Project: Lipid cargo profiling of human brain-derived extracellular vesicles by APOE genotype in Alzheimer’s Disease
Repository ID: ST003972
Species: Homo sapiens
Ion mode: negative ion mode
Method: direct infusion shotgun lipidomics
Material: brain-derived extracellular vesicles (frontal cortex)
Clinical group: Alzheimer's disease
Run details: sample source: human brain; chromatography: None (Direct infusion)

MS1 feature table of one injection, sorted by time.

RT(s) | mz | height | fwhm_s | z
141 | 805.503 | 4.7e4 | 3 | -
141 | 602.176 | 4.9e4 | 10 | -
142 | 792.938 | 5.9e4 | 8 | -
143 | 736.487 | 5.8e4 | 4 | -
143 | 819.615 | 6.5e4 | 8 | -
144 | 805.520 | 6.0e4 | 13 | -
144 | 785.513 | 5.5e4 | 6 | -
144 | 792.955 | 4.9e4 | 5 | -
144 | 557.321 | 4.7e4 | 5 | -
145 | 842.627 | 6.2e4 | 13 | -
145 | 622.373 | 5.8e4 | 9 | -
145 | 936.843 | 5.5e4 | 9 | -
145 | 868.606 | 5.9e4 | 8 | -
145 | 648.390 | 4.9e4 | 5 | -
145 | 857.540 | 4.9e4 | 7 | -
146 | 810.493 | 6.1e4 | 9 | -
146 | 838.524 | 5.4e4 | 5 | -
146 | 770.954 | 5.1e4 | 8 | -
146 | 687.607 | 4.8e4 | 4 | -
147 | 836.945 | 5.8e4 | 5 | -
147 | 729.383 | 5.2e4 | 4 | -
147 | 869.555 | 6.0e4 | 3 | -
147 | 870.553 | 5.6e4 | 9 | -
147 | 871.571 | 5.5e4 | 5 | -
149 | 698.973 | 6.3e4 | 19 | -
149 | 727.474 | 5.6e4 | 4 | -
149 | 793.558 | 6.1e4 | 9 | -
149 | 661.547 | 6.0e4 | 6 | -
149 | 870.515 | 5.8e4 | 9 | -
149 | 582.438 | 5.3e4 | 5 | -
150 | 660.554 | 6.3e4 | 8 | -
150 | 634.336 | 6.2e4 | 8 | -
150 | 682.508 | 5.8e4 | 21 | -
150 | 650.368 | 5.4e4 | 16 | -
150 | 894.945 | 6.2e4 | 6 | -
150 | 602.176 | 5.3e4 | 2 | -
150 | 843.519 | 4.6e4 | 4 | -
151 | 830.549 | 6.3e4 | 9 | -
151 | 580.363 | 5.8e4 | 10 | -
151 | 785.512 | 5.5e4 | 4 | -
151 | 718.537 | 5.0e4 | 4 | -
151 | 796.600 | 4.8e4 | 7 | -
152 | 564.330 | 5.8e4 | 5 | -
152 | 950.533 | 5.1e4 | 8 | -
154 | 936.843 | 6.3e4 | 4 | -
154 | 642.946 | 6.1e4 | 9 | -
154 | 781.572 | 5.5e4 | 7 | -
154 | 854.555 | 5.3e4 | 3 | -
154 | 851.564 | 5.2e4 | 9 | -
154 | 792.938 | 5.0e4 | 4 | -
154 | 875.613 | 4.9e4 | 6 | -
155 | 556.304 | 6.4e4 | 32 | -
155 | 682.573 | 5.9e4 | 8 | -
155 | 857.540 | 4.8e4 | 6 | -
155 | 696.373 | 4.7e4 | 3 | -
155 | 752.536 | 4.7e4 | 5 | -
156 | 868.564 | 6.3e4 | 4 | -
156 | 676.949 | 5.6e4 | 8 | -
156 | 692.943 | 5.2e4 | 6 | -
158 | 606.378 | 6.1e4 | 5 | -
158 | 804.955 | 5.7e4 | 8 | -
158 | 710.973 | 5.2e4 | 7 | -
159 | 872.532 | 5.5e4 | 11 | -
159 | 782.497 | 4.7e4 | 6 | -
159 | 843.519 | 4.4e4 | 6 | -
160 | 792.938 | 6.3e4 | 13 | -
160 | 900.529 | 5.3e4 | 3 | -
160 | 860.675 | 4.9e4 | 10 | -
161 | 745.522 | 6.5e4 | 20 | -
161 | 950.534 | 6.3e4 | 4 | -
161 | 805.521 | 6.1e4 | 7 | -
161 | 564.330 | 5.6e4 | 4 | -
161 | 687.545 | 5.0e4 | 5 | -
161 | 701.494 | 4.8e4 | 3 | -
161 | 770.953 | 6.2e4 | 26 | -
161 | 599.529 | 4.9e4 | 4 | -
162 | 659.947 | 6.3e4 | 6 | -
162 | 780.590 | 5.5e4 | 7 | -
162 | 858.947 | 4.7e4 | 5 | -
162 | 919.674 | 4.6e4 | 7 | -
163 | 602.529 | 6.4e4 | 4 | -
163 | 773.553 | 5.3e4 | 10 | -
163 | 836.620 | 5.7e4 | 4 | -
164 | 894.945 | 5.9e4 | 12 | -
164 | 827.493 | 5.3e4 | 5 | -
164 | 799.531 | 5.1e4 | 5 | -
165 | 835.568 | 6.2e4 | 8 | -
165 | 638.368 | 5.0e4 | 4 | -
165 | 753.563 | 6.0e4 | 5 | -
165 | 936.843 | 5.2e4 | 4 | -
166 | 845.630 | 6.4e4 | 8 | -
166 | 650.368 | 6.4e4 | 12 | -
166 | 871.535 | 6.0e4 | 10 | -
166 | 916.522 | 5.7e4 | 7 | -
167 | 608.320 | 5.4e4 | 4 | -
167 | 740.012 | 5.4e4 | 6 | -
167 | 702.545 | 6.3e4 | 12 | -
167 | 758.490 | 6.0e4 | 6 | -
167 | 593.372 | 5.6e4 | 4 | -
167 | 863.612 | 5.1e4 | 6 | -
169 | 783.537 | 5.9e4 | 5 | -
169 | 805.521 | 5.6e4 | 3 | -
169 | 754.499 | 5.5e4 | 6 | -
169 | 828.536 | 5.4e4 | 9 | -
169 | 851.564 | 4.8e4 | 4 | -
169 | 823.565 | 6.4e4 | 15 | -
169 | 889.566 | 6.3e4 | 3 | -
169 | 821.858 | 5.5e4 | 4 | -
169 | 971.944 | 5.3e4 | 3 | -
170 | 780.590 | 4.8e4 | 4 | -
171 | 836.945 | 5.9e4 | 22 | -
171 | 779.544 | 5.8e4 | 6 | -
172 | 735.521 | 6.2e4 | 12 | -
172 | 823.628 | 5.7e4 | 5 | -
172 | 752.536 | 5.0e4 | 6 | -
172 | 819.615 | 6.5e4 | 19 | -
172 | 805.520 | 6.2e4 | 7 | -
172 | 710.623 | 5.5e4 | 6 | -
172 | 927.938 | 4.6e4 | 5 | -
172 | 626.952 | 4.0e4 | 4 | -
173 | 609.950 | 6.2e4 | 18 | -
173 | 839.641 | 6.2e4 | 24 | -
173 | 592.949 | 5.8e4 | 11 | -
173 | 877.509 | 5.1e4 | 5 | -
173 | 558.314 | 4.5e4 | 5 | -
174 | 703.507 | 6.1e4 | 6 | -
174 | 742.333 | 5.5e4 | 4 | -
174 | 594.881 | 5.2e4 | 8 | -
174 | 729.384 | 4.9e4 | 4 | -
174 | 947.514 | 5.7e4 | 9 | -
175 | 845.630 | 6.3e4 | 5 | -
175 | 754.538 | 5.6e4 | 18 | -
175 | 986.936 | 4.9e4 | 4 | -
175 | 782.567 | 6.3e4 | 10 | -
176 | 851.563 | 5.9e4 | 4 | -
177 | 642.946 | 6.2e4 | 12 | -
177 | 835.568 | 6.5e4 | 5 | -
177 | 901.627 | 6.3e4 | 5 | -
177 | 785.512 | 5.9e4 | 8 | -
177 | 608.320 | 5.7e4 | 9 | -
177 | 792.955 | 4.6e4 | 6 | -
178 | 868.605 | 5.4e4 | 3 | -
178 | 821.857 | 5.3e4 | 27 | -
178 | 701.494 | 6.0e4 | 5 | -
180 | 936.843 | 6.2e4 | 16 | -
180 | 867.522 | 5.7e4 | 13 | -
180 | 676.949 | 5.5e4 | 12 | -
180 | 866.660 | 5.2e4 | 5 | -
180 | 687.544 | 4.8e4 | 2 | -
181 | 828.537 | 6.1e4 | 5 | -
181 | 584.518 | 5.4e4 | 4 | -
181 | 845.537 | 5.1e4 | 5 | -
181 | 755.557 | 4.2e4 | 7 | -
181 | 858.624 | 4.8e4 | 6 | -
181 | 601.460 | 4.2e4 | 5 | -
182 | 559.953 | 6.1e4 | 4 | -
182 | 828.507 | 4.6e4 | 4 | -
182 | 870.515 | 6.5e4 | 19 | -
183 | 692.943 | 6.1e4 | 8 | -
183 | 823.628 | 4.9e4 | 4 | -
183 | 803.581 | 4.1e4 | 4 | -
183 | 870.623 | 6.3e4 | 6 | -
183 | 914.504 | 5.9e4 | 8 | -
183 | 916.522 | 5.4e4 | 16 | -
183 | 805.542 | 4.8e4 | 5 | -
186 | 642.946 | 4.3e4 | 4 | -
186 | 715.570 | 6.4e4 | 5 | -
186 | 740.482 | 5.6e4 | 4 | -
186 | 687.607 | 5.5e4 | 4 | -
186 | 819.553 | 4.6e4 | 3 | -
187 | 710.623 | 6.3e4 | 19 | -
187 | 842.952 | 4.4e4 | 5 | -
187 | 614.528 | 5.8e4 | 6 | -
187 | 912.568 | 5.4e4 | 3 | -
187 | 622.372 | 5.0e4 | 3 | -
187 | 843.519 | 4.8e4 | 3 | -
188 | 838.596 | 4.9e4 | 5 | -
188 | 601.461 | 6.1e4 | 5 | -
188 | 922.658 | 4.9e4 | 5 | -
189 | 842.627 | 5.6e4 | 7 | -
189 | 718.538 | 5.1e4 | 7 | -
189 | 971.944 | 4.9e4 | 6 | -
189 | 868.564 | 5.2e4 | 7 | -
191 | 986.936 | 6.4e4 | 10 | -
191 | 889.566 | 4.7e4 | 3 | -
192 | 881.501 | 5.9e4 | 4 | -
192 | 558.314 | 5.6e4 | 8 | -
192 | 797.517 | 5.4e4 | 8 | -
192 | 582.438 | 5.1e4 | 7 | -
192 | 805.520 | 4.7e4 | 3 | -
193 | 838.524 | 6.3e4 | 5 | -
193 | 709.442 | 4.3e4 | 3 | -
193 | 863.612 | 4.2e4 | 5 | -
193 | 692.943 | 4.7e4 | 4 | -
194 | 870.554 | 6.0e4 | 5 | -
194 | 660.554 | 5.8e4 | 7 | -
195 | 787.855 | 5.5e4 | 6 | -
195 | 810.492 | 5.1e4 | 4 | -
195 | 648.352 | 4.5e4 | 5 | -
196 | 700.485 | 6.4e4 | 10 | -
